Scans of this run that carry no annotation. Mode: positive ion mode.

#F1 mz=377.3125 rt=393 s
107.0585 <168>
142.0564 <118>
149.1081 <117>
157.0788 <1000>
158.0841 <143>
159.0942 <559>
171.0953 <118>
183.0959 <109>
197.1134 <80>
249.1509 <124>
250.1574 <103>
251.1620 <88>
375.2974 <151>
377.3123 <651>

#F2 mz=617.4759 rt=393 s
319.2149 <98>
351.9490 <71>
393.9594 <119>
413.9712 <106>
415.9647 <88>
455.9860 <82>
475.9929 <103>
477.9829 <245>
540.0042 <646>
558.0150 <265>
599.4628 <81>
615.4567 <82>
615.5746 <71>
617.4741 <1000>

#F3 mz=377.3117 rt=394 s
95.0581 <75>
107.0587 <107>
149.1105 <131>
155.0644 <90>
157.0795 <1000>
158.0825 <142>
159.0957 <702>
160.0975 <124>
171.0992 <91>
173.1122 <80>
183.0974 <72>
197.1124 <87>
253.1797 <75>
377.3117 <986>

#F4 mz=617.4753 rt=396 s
319.2134 <151>
321.2281 <120>
331.9438 <82>
393.9641 <126>
413.9707 <67>
415.9658 <108>
455.9849 <92>
475.9878 <142>
477.9841 <239>
540.0044 <743>
558.0157 <191>
599.4615 <108>
615.5834 <105>
617.4754 <1000>

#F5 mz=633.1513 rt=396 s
184.8731 <16>
223.0417 <23>
236.1308 <28>
284.9949 <18>
286.9886 <16>
300.0555 <25>
355.0597 <21>
356.0660 <16>
357.0582 <45>
380.2317 <19>
501.1882 <19>
532.4026 <25>
631.4667 <35>
633.1512 <1000>

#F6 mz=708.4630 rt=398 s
117.0638 <107>
146.0709 <82>
166.0679 <71>
177.0930 <76>
365.0972 <116>
591.4426 <71>
592.4335 <106>
611.4622 <77>
689.4150 <125>
690.4203 <93>
705.4428 <101>
705.5137 <115>
706.4743 <71>
708.4653 <1000>

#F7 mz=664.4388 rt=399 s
89.0294 <36>
117.0643 <20>
133.0616 <40>
144.0529 <33>
166.0670 <23>
177.0922 <27>
188.0858 <26>
221.1214 <20>
529.4724 <15>
569.4577 <36>
622.0322 <87>
661.4698 <30>
662.4398 <38>
664.4370 <1000>

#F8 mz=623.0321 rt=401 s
351.9512 <71>
393.9643 <172>
413.9720 <113>
415.9671 <101>
455.9820 <133>
475.9899 <141>
477.9860 <275>
540.0036 <808>
541.0060 <97>
558.0137 <264>
620.4107 <578>
620.9117 <406>
621.4120 <199>
623.0320 <1000>

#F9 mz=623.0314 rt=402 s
331.9418 <72>
351.9517 <61>
393.9632 <184>
413.9684 <115>
415.9669 <115>
455.9826 <130>
457.9789 <56>
475.9883 <194>
477.9860 <312>
540.0045 <996>
541.0065 <73>
558.0131 <286>
620.4112 <97>
623.0326 <1000>

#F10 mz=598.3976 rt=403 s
89.0293 <62>
133.0628 <49>
157.0996 <41>
162.0266 <41>
166.0666 <69>
177.0806 <41>
242.9207 <43>
307.2176 <42>
479.2278 <44>
595.3094 <71>
595.3845 <221>
596.3826 <127>
596.5896 <59>
598.3989 <1000>

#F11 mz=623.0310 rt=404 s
289.9306 <56>
331.9409 <76>
351.9502 <58>
393.9614 <150>
413.9696 <105>
415.9657 <101>
455.9819 <117>
457.9817 <46>
475.9894 <151>
477.9851 <327>
540.0037 <813>
541.0092 <101>
558.0154 <248>
623.0308 <1000>

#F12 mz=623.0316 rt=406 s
269.9228 <43>
289.9311 <49>
331.9429 <81>
351.9496 <69>
393.9632 <161>
413.9731 <119>
415.9651 <124>
455.9831 <151>
475.9879 <166>
477.9851 <318>
540.0027 <836>
541.0035 <72>
558.0159 <281>
623.0320 <1000>

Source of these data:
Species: Chalciporus piperatus
Mass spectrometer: impact HD
Sample: material: mushroom fruiting body tissue; setting: wild collected, mushroom festival, rural; extract: methanol
Data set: Mount Pisgah Mushrooms 2019 Samples
Accession: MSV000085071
